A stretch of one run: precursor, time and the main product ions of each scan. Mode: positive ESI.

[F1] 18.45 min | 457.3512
233.115 20
231.170 35
227.175 70
200.181 17
199.181 100
197.129 37
185.164 47
136.073 19
132.103 30
120.082 24

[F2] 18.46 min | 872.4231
769.338 24
555.240 17
503.289 25
502.287 59
476.254 20
426.198 23
416.260 34
415.253 100
266.150 18
231.171 20

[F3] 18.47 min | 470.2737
242.149 36
229.118 52
228.134 30
225.122 36
201.122 35
197.128 100
183.113 66
120.081 40
118.087 23
101.071 43

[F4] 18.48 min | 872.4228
870.377 20
769.334 15
670.270 16
555.241 18
503.284 14
502.285 47
415.251 100
266.153 26
231.170 19
132.100 16

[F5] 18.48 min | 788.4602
529.302 21
528.303 46
416.226 35
415.217 100
397.217 19
387.223 28
302.136 62
243.135 25
229.156 28
120.081 21

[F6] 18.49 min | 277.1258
186.092 6
177.131 4
166.085 4
142.017 4
131.050 6
121.084 13
120.134 4
120.081 100
104.057 4
103.055 12

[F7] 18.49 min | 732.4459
562.323 16
416.256 15
415.256 100
318.182 10
298.176 22
280.164 14
231.173 12
185.091 9
171.112 14
120.082 12

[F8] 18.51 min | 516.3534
385.246 19
328.222 35
284.196 36
233.150 100
215.140 97
197.128 17
187.144 54
171.113 96
143.118 91
120.081 21

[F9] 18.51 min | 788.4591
657.350 26
528.302 85
510.289 36
500.306 26
416.226 30
415.218 100
387.221 29
374.229 29
302.133 92
243.134 29

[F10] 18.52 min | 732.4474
615.347 10
562.323 18
457.231 9
417.255 9
416.258 18
415.254 100
318.184 14
298.176 14
185.093 11
120.080 18

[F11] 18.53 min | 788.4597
657.344 33
528.303 55
510.292 21
416.219 26
415.219 82
374.228 34
356.219 20
302.134 100
243.133 21
173.093 25

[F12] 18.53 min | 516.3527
284.196 28
233.150 59
215.139 58
201.121 23
197.129 30
187.144 56
171.114 81
166.088 25
143.118 100
120.081 41

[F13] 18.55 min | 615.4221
373.282 31
356.221 28
261.201 23
260.198 91
244.139 23
243.134 100
242.186 69
225.122 85
129.102 91
120.081 22

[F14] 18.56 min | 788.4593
528.302 64
510.288 36
500.305 36
475.129 56
416.220 34
415.221 100
387.224 35
302.135 67
243.133 42
229.153 62

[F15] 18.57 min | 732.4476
563.324 9
562.321 17
417.259 12
416.257 35
415.255 100
318.181 14
298.176 16
280.163 10
231.172 9
120.083 20

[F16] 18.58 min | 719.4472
572.330 66
571.328 100
544.338 39
543.334 32
472.261 76
415.232 29
359.175 96
263.139 33
246.092 83
229.155 95

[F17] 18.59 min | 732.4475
597.335 10
562.321 16
417.249 9
416.259 29
415.254 100
318.185 14
298.176 26
280.165 20
185.090 10
120.080 14

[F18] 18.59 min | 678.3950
539.292 25
344.183 22
341.214 26
280.174 22
279.170 100
277.117 25
263.142 26
166.088 25
136.076 26
120.080 24

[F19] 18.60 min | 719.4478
572.330 66
571.325 100
473.262 42
472.256 87
458.243 30
440.286 47
359.172 77
246.091 50
229.155 92
147.112 24

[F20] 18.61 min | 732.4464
563.324 11
562.322 20
416.256 24
415.254 100
318.183 15
298.176 19
280.166 10
231.170 12
171.112 9
120.081 16

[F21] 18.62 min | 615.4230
356.218 26
260.197 82
243.135 100
242.188 34
225.122 68
215.141 47
214.153 26
166.085 26
129.103 71
120.080 43

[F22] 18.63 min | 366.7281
332.158 23
318.182 23
314.149 33
245.129 33
185.092 29
171.112 49
167.081 43
143.118 43
120.081 100
118.087 34

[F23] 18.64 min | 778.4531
647.328 33
484.275 55
456.282 49
406.196 41
355.229 39
295.163 52
243.135 39
242.149 100
215.139 26
120.079 27

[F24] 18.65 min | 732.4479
597.339 8
562.324 17
416.257 23
415.255 100
318.182 11
298.177 14
280.165 12
231.170 9
185.092 11
120.081 17

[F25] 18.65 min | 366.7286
364.190 34
332.158 45
314.150 43
217.133 60
185.092 44
171.113 48
157.099 35
143.118 100
120.081 99
118.087 76

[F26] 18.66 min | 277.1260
237.232 5
236.052 5
154.061 6
139.085 5
130.063 10
121.086 23
120.081 100
119.048 5
117.966 5
103.055 24

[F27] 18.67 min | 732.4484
562.321 22
417.261 8
416.257 25
415.255 100
318.183 17
298.176 20
280.166 14
231.170 8
171.113 7
120.080 16

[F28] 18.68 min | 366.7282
364.188 47
332.159 40
318.177 35
314.150 44
217.134 53
185.093 53
171.112 100
143.118 78
120.080 89
118.086 76

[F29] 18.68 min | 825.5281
825.519 10
639.329 10
623.377 13
487.254 16
486.257 100
397.205 24
284.125 22
227.175 15
201.121 10
120.082 10

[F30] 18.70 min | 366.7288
332.159 21
318.177 25
315.152 21
314.149 28
185.092 33
171.112 35
167.084 27
143.118 55
120.083 100
118.087 45

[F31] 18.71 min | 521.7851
417.257 15
360.157 13
279.169 34
267.136 15
263.139 24
242.148 31
215.139 13
166.085 25
136.074 18
120.081 100

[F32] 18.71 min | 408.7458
264.143 21
263.139 100
245.128 30
217.135 28
197.130 30
182.082 36
165.053 31
159.091 42
136.076 38
120.080 28

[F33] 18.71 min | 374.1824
231.117 28
197.129 20
186.093 17
150.058 12
133.031 19
130.064 15
120.080 100
116.071 47
104.053 15
103.055 19

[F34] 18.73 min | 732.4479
615.351 13
597.341 15
562.324 24
416.257 28
415.254 100
318.182 14
298.175 23
280.164 22
171.113 23
120.081 28

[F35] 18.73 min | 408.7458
300.173 26
272.175 52
263.139 100
217.134 30
197.129 51
182.081 42
165.054 31
159.092 32
136.076 40
120.080 42

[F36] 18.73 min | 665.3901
591.356 20
428.284 23
409.250 14
288.152 17
267.132 18
215.137 15
202.133 18
201.123 61
174.132 14
173.128 100

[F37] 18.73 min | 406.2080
272.175 59
255.150 39
200.145 33
197.128 38
182.081 29
170.061 29
165.055 44
159.091 85
136.075 100
120.081 39

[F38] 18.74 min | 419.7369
272.175 93
255.149 35
227.152 20
201.129 20
187.088 33
170.061 93
160.093 30
159.091 100
132.080 36
120.081 28

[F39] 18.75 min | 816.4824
727.410 36
614.328 100
596.319 48
517.297 58
501.245 59
428.249 64
315.166 53
300.170 41
297.154 33
272.174 38

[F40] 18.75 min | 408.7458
315.167 32
300.171 43
272.174 100
263.139 89
203.139 44
197.126 38
182.081 45
159.091 61
136.075 41
120.082 60

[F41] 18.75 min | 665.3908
592.352 11
591.349 14
504.201 10
288.154 11
263.139 15
202.123 11
201.123 72
174.130 30
173.128 100
120.079 10

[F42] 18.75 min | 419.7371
273.179 31
272.175 99
255.147 37
200.142 23
187.088 27
170.059 100
159.091 66
132.079 22
130.064 23
120.081 25

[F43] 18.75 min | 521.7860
279.170 25
267.134 15
263.140 13
243.136 21
233.162 9
186.124 9
166.085 14
136.074 10
132.103 10
120.081 100

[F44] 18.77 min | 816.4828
727.413 69
614.330 100
596.317 69
586.330 46
517.296 90
501.247 85
483.237 62
428.252 83
315.166 49
300.169 55

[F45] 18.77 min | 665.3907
592.353 8
591.348 15
504.210 14
428.287 14
288.154 7
215.138 6
201.124 73
174.131 12
173.129 100
147.114 10

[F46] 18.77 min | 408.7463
300.169 21
297.156 25
273.181 27
272.175 81
263.138 100
203.138 34
200.145 20
182.080 24
159.093 44
120.080 37

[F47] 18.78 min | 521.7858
279.171 27
278.128 11
263.141 22
243.136 30
242.148 12
233.169 11
215.141 16
166.085 14
132.103 15
120.081 100

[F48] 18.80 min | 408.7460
388.170 17
315.171 16
300.171 16
297.156 15
272.175 43
263.139 100
217.134 22
203.139 16
159.095 18
120.081 15

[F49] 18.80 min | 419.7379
326.207 27
272.177 56
255.147 33
227.154 20
203.138 18
171.065 33
170.059 49
159.091 100
132.082 41
130.065 27

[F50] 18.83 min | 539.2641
264.142 19
263.139 100
250.126 8
249.123 30
231.113 17
215.139 11
212.103 9
136.075 9
132.100 7
120.080 21

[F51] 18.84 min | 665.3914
592.353 8
591.351 15
428.287 15
409.263 9
288.155 8
202.125 9
201.124 81
174.133 12
173.128 100
120.081 10

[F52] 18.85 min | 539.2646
428.146 7
297.158 11
264.142 17
263.138 100
249.121 15
212.104 14
166.086 10
143.116 7
136.076 7
120.081 27

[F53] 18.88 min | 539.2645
297.155 11
264.143 19
263.139 100
249.122 22
231.109 17
212.103 8
173.128 8
166.089 8
136.074 12
120.081 20

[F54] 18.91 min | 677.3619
449.226 27
448.221 51
350.154 32
349.152 100
344.182 50
331.141 28
288.204 40
202.083 82
174.089 33
120.081 78

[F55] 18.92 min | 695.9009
529.240 42
527.281 29
428.215 59
357.180 65
352.167 35
343.162 32
265.155 100
258.110 62
166.087 75
129.103 57

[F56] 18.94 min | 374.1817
231.112 35
229.121 8
201.124 7
187.091 8
186.092 18
144.078 6
121.083 15
120.081 100
116.071 82
103.058 7

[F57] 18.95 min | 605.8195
342.202 18
314.160 17
313.153 57
263.140 15
229.155 25
213.162 23
185.164 30
166.086 72
120.080 100
102.058 16

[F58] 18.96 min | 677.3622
564.312 26
448.218 45
349.151 100
331.143 20
288.201 20
263.140 21
202.082 76
174.090 22
166.087 22
120.080 68

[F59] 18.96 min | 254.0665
160.091 8
156.010 17
147.079 10
146.071 11
108.044 100
105.049 6
99.961 6
99.056 10
93.059 11
92.049 30

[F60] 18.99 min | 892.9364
774.378 11
645.341 11
582.254 18
516.303 50
431.272 11
430.272 21
429.270 100
367.197 13
245.187 26
204.084 10

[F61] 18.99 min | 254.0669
160.087 13
156.011 23
147.077 11
111.084 8
109.051 8
108.045 100
107.061 10
99.055 12
93.060 11
92.050 18

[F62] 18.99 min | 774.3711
572.223 81
502.189 27
501.181 100
473.186 48
388.099 90
274.177 24
231.061 27
229.157 25
132.103 23
120.081 24

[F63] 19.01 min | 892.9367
797.355 9
796.341 16
582.252 18
517.302 13
516.299 60
453.209 10
430.272 37
429.271 100
366.130 8
245.186 32

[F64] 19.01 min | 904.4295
796.354 19
667.321 23
645.332 19
582.258 30
517.307 19
516.304 45
430.272 27
429.271 100
245.185 32
132.101 18

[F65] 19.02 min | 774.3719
573.226 23
572.223 46
502.184 38
501.186 96
473.194 34
388.097 100
273.070 20
231.062 27
158.044 22
132.103 22

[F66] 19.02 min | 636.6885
476.212 23
374.231 14
247.144 67
229.153 19
229.120 18
228.137 26
220.153 13
219.149 100
203.141 17
120.081 50

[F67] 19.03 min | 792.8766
700.254 4
645.270 7
643.245 5
502.196 4
489.768 5
406.201 4
279.142 6
230.158 15
229.155 100
215.141 4

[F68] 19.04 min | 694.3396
501.244 27
353.168 23
352.165 85
343.161 54
335.138 55
315.166 83
286.157 24
244.092 100
187.107 27
159.093 44

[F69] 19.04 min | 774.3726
572.217 71
502.188 36
501.183 100
473.188 65
388.098 78
360.104 17
274.178 22
231.062 15
203.142 15
136.075 23

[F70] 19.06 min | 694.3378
529.236 28
501.243 30
352.165 89
343.162 100
335.139 67
315.166 82
286.158 23
244.094 96
187.109 31
159.091 27

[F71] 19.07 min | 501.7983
373.186 33
297.157 29
272.171 26
229.156 25
203.140 100
187.107 76
159.111 56
159.093 87
130.064 20
120.080 24

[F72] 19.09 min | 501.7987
486.284 21
373.185 64
315.168 28
287.169 23
229.159 35
203.139 100
187.107 53
187.085 23
159.113 98
159.091 82

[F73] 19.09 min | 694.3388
501.245 20
352.165 55
343.162 53
335.142 36
316.169 24
315.166 39
244.093 100
187.107 22
159.092 40
129.066 23

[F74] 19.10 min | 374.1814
231.113 20
227.160 16
187.087 19
186.090 14
170.062 15
159.092 13
121.084 11
120.081 100
117.076 14
116.071 62

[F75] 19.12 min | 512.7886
284.195 65
272.173 21
263.139 24
203.136 24
188.107 24
187.107 46
160.097 26
159.113 100
159.092 41
120.077 22

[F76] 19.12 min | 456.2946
370.212 14
245.195 10
242.151 14
230.155 11
229.155 100
201.123 22
197.126 10
174.132 8
173.129 26
132.102 10

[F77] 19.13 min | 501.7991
458.271 21
373.185 53
300.170 18
279.133 45
263.138 19
203.138 100
187.106 34
159.113 66
159.092 49
120.081 25

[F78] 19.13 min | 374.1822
231.112 27
197.125 18
188.143 7
186.089 14
171.062 8
159.096 8
130.066 13
121.084 10
120.082 100
116.071 45

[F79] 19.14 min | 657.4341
414.238 29
413.236 76
301.159 30
300.156 100
285.200 28
284.196 36
245.186 58
227.175 71
199.180 41
187.072 30

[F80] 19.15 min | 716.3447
416.236 23
415.233 100
382.143 20
381.141 53
337.149 28
302.097 19
211.144 38
205.099 16
183.149 42
120.081 18

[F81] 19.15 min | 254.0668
160.088 12
156.013 27
147.079 17
146.073 11
116.050 6
109.049 11
108.044 100
107.061 7
99.056 9
92.050 35

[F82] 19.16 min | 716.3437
494.222 17
416.237 30
415.233 100
381.139 49
337.150 20
318.178 18
302.101 16
211.144 65
183.150 49
120.082 18

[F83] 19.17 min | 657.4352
498.326 32
413.237 100
385.246 41
300.156 81
284.196 24
245.186 40
227.173 46
199.180 25
132.103 26
120.079 28

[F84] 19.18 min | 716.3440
494.221 14
466.228 33
416.238 34
415.235 100
381.141 35
353.146 13
318.181 15
284.087 21
211.144 54
183.148 39

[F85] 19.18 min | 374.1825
231.112 24
197.129 15
186.092 22
171.074 12
167.080 17
155.081 11
121.086 11
120.081 100
116.071 88
104.052 14

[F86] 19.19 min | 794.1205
699.255 9
489.267 9
407.735 19
231.158 10
230.158 14
229.155 100
201.122 12
137.080 10
136.074 16
132.102 12

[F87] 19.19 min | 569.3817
352.165 15
342.198 17
242.150 19
230.155 17
229.154 100
229.120 33
227.177 16
215.137 19
201.126 15
159.090 31

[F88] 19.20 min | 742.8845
580.257 26
564.314 33
417.240 33
334.188 20
333.124 30
288.202 38
246.090 100
204.085 21
132.104 22
104.054 35

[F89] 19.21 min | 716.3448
415.235 100
389.146 18
382.143 24
381.139 70
337.151 35
211.144 61
205.095 20
188.069 24
183.149 88
120.081 32

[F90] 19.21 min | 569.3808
440.324 12
352.169 21
342.208 14
335.135 13
242.151 26
230.155 15
229.155 100
229.118 36
215.138 18
159.092 19

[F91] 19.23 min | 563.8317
407.226 30
379.232 27
352.165 46
351.701 25
335.139 29
312.155 63
302.168 33
229.156 27
173.128 29
159.091 100

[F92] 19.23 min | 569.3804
352.165 22
342.201 18
339.164 11
335.139 18
230.158 20
229.155 100
229.119 36
227.177 17
201.121 36
159.092 34

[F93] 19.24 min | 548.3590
279.174 17
271.184 15
270.180 100
213.159 60
185.166 70
171.113 34
166.087 51
143.117 45
129.104 18
120.080 24

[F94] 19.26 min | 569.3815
470.261 13
352.162 16
342.201 14
339.166 18
242.149 11
230.156 12
229.155 100
229.118 17
201.126 14
159.093 16

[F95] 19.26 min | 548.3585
355.267 18
297.154 26
270.182 100
213.161 74
185.165 72
171.113 16
166.086 48
143.118 41
129.101 25
120.081 73

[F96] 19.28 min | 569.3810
352.166 10
343.206 9
342.199 12
339.166 24
230.157 13
230.121 9
229.154 100
229.117 35
201.124 15
159.092 23

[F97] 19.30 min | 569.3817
439.324 8
352.166 9
342.201 15
339.167 13
242.150 8
230.158 19
229.155 100
229.117 37
201.124 15
159.092 17

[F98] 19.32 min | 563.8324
407.227 65
397.244 88
379.235 63
352.164 74
351.699 51
312.155 100
302.170 52
263.137 45
173.128 59
159.093 77

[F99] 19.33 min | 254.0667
176.027 9
160.087 17
156.011 24
147.080 17
146.073 10
109.044 10
108.044 100
99.057 16
93.058 8
92.050 36

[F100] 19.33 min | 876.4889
756.353 10
672.241 6
643.260 7
350.170 19
315.169 7
229.156 18
188.114 22
187.108 100
147.116 7
136.076 6

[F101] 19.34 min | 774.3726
573.222 40
572.219 65
502.189 31
501.184 88
473.187 32
388.098 100
273.073 24
231.061 23
158.045 22
120.082 23

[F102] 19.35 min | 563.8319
425.244 51
397.243 83
379.234 89
352.164 80
351.702 99
312.155 83
302.171 79
173.129 66
159.092 100
118.086 56

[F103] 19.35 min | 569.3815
456.316 8
440.324 9
342.203 10
340.257 6
242.149 11
230.157 9
229.155 100
229.119 27
201.124 20
159.092 6

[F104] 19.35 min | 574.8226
407.227 55
397.242 73
321.134 90
313.166 63
312.156 75
263.139 65
229.152 86
159.092 100
120.081 73
118.087 57

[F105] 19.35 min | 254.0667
160.088 9
156.012 26
147.079 17
146.073 12
109.047 11
108.044 100
99.057 7
94.074 6
93.057 11
92.049 16

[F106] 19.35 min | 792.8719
699.250 8
644.260 5
643.261 7
573.224 7
572.222 12
560.228 5
501.184 11
230.157 13
229.155 100
166.086 7

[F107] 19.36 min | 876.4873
677.789 10
578.270 10
351.170 12
350.173 27
300.159 13
229.157 11
225.127 12
188.113 24
187.109 100
136.070 18

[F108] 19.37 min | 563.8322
425.237 61
408.232 45
407.227 64
397.245 100
379.236 50
352.164 57
351.702 69
312.156 59
302.171 68
118.087 48

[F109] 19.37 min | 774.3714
573.220 19
572.219 81
502.186 27
501.181 99
473.187 37
389.103 25
388.098 100
273.071 15
231.062 34
158.045 16

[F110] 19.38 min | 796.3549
502.189 22
501.173 31
459.203 21
409.242 21
299.168 21
230.159 31
229.153 100
229.116 26
169.130 19
136.072 21

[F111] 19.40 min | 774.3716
573.221 18
572.221 60
502.184 27
501.182 100
473.189 49
389.101 19
388.098 96
274.175 15
231.059 24
158.043 17

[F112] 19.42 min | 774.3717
573.221 24
572.220 55
502.182 33
501.182 86
473.186 49
389.102 16
388.099 100
274.174 13
273.071 13
231.059 28

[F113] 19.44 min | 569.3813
440.321 11
342.201 13
340.261 7
328.221 7
242.149 12
230.158 11
229.155 100
229.118 37
227.175 7
201.123 17

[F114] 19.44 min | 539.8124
524.280 22
453.248 29
438.233 21
326.152 20
325.150 100
298.156 25
297.156 100
267.131 21
212.102 24
189.124 36

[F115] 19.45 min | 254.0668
160.085 23
157.017 8
156.011 22
147.078 13
146.070 8
109.048 18
108.044 100
99.057 16
93.056 12
92.050 24

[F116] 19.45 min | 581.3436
353.180 8
342.237 5
241.098 2
240.098 17
230.158 15
229.155 100
212.104 5
183.147 5
136.076 5
120.079 3

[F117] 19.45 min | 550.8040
438.243 38
326.152 29
325.151 100
298.160 16
297.156 75
263.138 16
189.124 45
166.087 20
120.081 18
118.086 26

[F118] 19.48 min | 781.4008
519.244 57
501.242 19
473.241 19
415.233 34
407.163 27
406.159 100
388.152 25
263.143 29
229.153 22
120.080 33

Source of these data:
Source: Homo sapiens
Instrument: maXis
Clinical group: cystic fibrosis
Material: sputum
Method: maXis instrument, HPLC
Title: CF sputum HPLC CF v non-CF maxis
Tags: Cystic Fibrosis
Accession: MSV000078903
